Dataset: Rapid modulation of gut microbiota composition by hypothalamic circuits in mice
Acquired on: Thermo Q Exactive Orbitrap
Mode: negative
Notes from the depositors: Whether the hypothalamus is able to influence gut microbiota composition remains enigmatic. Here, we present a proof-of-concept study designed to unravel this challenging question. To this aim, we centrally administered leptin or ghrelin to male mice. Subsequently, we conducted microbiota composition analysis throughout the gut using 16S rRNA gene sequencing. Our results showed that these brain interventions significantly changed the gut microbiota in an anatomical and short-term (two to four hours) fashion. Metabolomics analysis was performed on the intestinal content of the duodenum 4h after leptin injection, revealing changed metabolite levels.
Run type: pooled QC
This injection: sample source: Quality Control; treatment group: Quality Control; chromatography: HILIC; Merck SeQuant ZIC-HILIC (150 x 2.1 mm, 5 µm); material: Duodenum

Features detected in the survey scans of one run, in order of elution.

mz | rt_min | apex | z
145.951 | 10.67 | 1.7e5 | -
280.908 | 10.67 | 1.4e5 | -
290.065 | 10.67 | 1.3e5 | -
204.890 | 10.67 | 1.0e5 | -
456.773 | 10.67 | 9.5e4 | -
364.870 | 10.67 | 8.3e4 | -
104.036 | 10.67 | 6.4e4 | -
213.089 | 10.67 | 5.1e4 | -
632.729 | 10.72 | 9.0e5 | 1
154.059 | 10.72 | 4.6e5 | -
716.691 | 10.72 | 4.5e5 | -
172.987 | 10.72 | 3.9e5 | -
203.104 | 10.72 | 3.1e5 | -
384.839 | 10.72 | 2.7e5 | -
718.689 | 10.72 | 2.4e5 | -
800.652 | 10.72 | 1.9e5 | -
468.801 | 10.72 | 1.7e5 | -
372.813 | 10.72 | 1.6e5 | -
552.762 | 10.72 | 1.5e5 | -
802.651 | 10.72 | 1.5e5 | -
174.100 | 10.72 | 1.4e5 | -
229.156 | 10.72 | 1.3e5 | -
84.970 | 10.72 | 1.1e5 | -
454.776 | 10.72 | 1.0e5 | -
150.041 | 10.72 | 9.6e4 | -
142.976 | 10.72 | 9.6e4 | -
216.917 | 10.72 | 8.0e4 | -
248.033 | 10.72 | 7.6e4 | -
162.050 | 10.72 | 6.7e4 | -
188.113 | 10.72 | 6.1e4 | -
90.981 | 10.77 | 4.3e5 | -
201.125 | 10.77 | 2.9e5 | -
128.969 | 10.77 | 2.5e5 | -
300.878 | 10.77 | 2.4e5 | -
128.999 | 10.77 | 1.9e5 | -
91.015 | 10.77 | 1.2e5 | -
178.073 | 10.77 | 1.0e5 | -
132.963 | 10.77 | 9.8e4 | -
194.068 | 10.77 | 7.6e4 | -
196.948 | 10.77 | 7.4e4 | -
90.989 | 10.77 | 7.2e4 | -
185.094 | 10.82 | 1.6e5 | -
317.125 | 10.82 | 1.5e5 | -
68.996 | 10.88 | 2.8e5 | -
163.026 | 10.93 | 7.1e5 | -
224.078 | 10.93 | 3.3e5 | -
208.083 | 10.93 | 2.8e5 | -
176.094 | 10.93 | 7.0e4 | -
140.037 | 10.93 | 6.3e4 | -
194.083 | 10.93 | 6.2e4 | -
227.104 | 10.93 | 4.6e4 | -
149.048 | 10.98 | 1.5e5 | -
91.028 | 11.04 | 4.0e5 | -
130.052 | 11.09 | 9.8e5 | -
341.109 | 11.09 | 9.4e5 | -
379.083 | 11.09 | 4.1e5 | -
90.981 | 11.09 | 2.7e5 | -
244.130 | 11.09 | 2.1e5 | -
347.136 | 11.09 | 1.2e5 | -
208.055 | 11.09 | 8.9e4 | -
124.956 | 11.09 | 8.3e4 | -
96.010 | 11.09 | 6.2e4 | -
89.022 | 11.09 | 5.9e4 | -
210.078 | 11.09 | 4.3e4 | -
220.963 | 11.09 | 4.0e4 | -
192.034 | 11.15 | 9.0e5 | -
190.019 | 11.15 | 8.3e5 | 1
155.000 | 11.15 | 7.3e5 | -
500.247 | 11.15 | 7.2e5 | -
165.041 | 11.15 | 7.2e5 | -
126.937 | 11.15 | 7.1e5 | -
375.189 | 11.15 | 6.8e5 | -
128.934 | 11.15 | 6.5e5 | -
140.987 | 11.15 | 5.8e5 | -
82.955 | 11.15 | 4.7e5 | -
386.205 | 11.15 | 4.5e5 | -
175.026 | 11.15 | 4.4e5 | -
433.194 | 11.15 | 4.3e5 | -
122.059 | 11.15 | 4.2e5 | -
112.042 | 11.15 | 4.1e5 | -
119.049 | 11.15 | 3.5e5 | -
77.029 | 11.15 | 3.3e5 | -
514.284 | 11.15 | 3.2e5 | -
332.147 | 11.15 | 3.2e5 | -
187.943 | 11.15 | 3.0e5 | -
86.000 | 11.15 | 3.0e5 | -
232.932 | 11.15 | 2.9e5 | -
171.079 | 11.15 | 2.9e5 | -
98.950 | 11.15 | 2.7e5 | -
372.189 | 11.15 | 2.6e5 | -
189.089 | 11.15 | 2.2e5 | -
164.057 | 11.15 | 2.1e5 | -
373.173 | 11.15 | 2.1e5 | -
301.152 | 11.15 | 2.0e5 | -
294.029 | 11.15 | 2.0e5 | -
430.231 | 11.15 | 2.0e5 | -
221.061 | 11.15 | 1.9e5 | -
177.035 | 11.15 | 1.9e5 | -
359.194 | 11.15 | 1.8e5 | -
172.959 | 11.15 | 1.8e5 | -
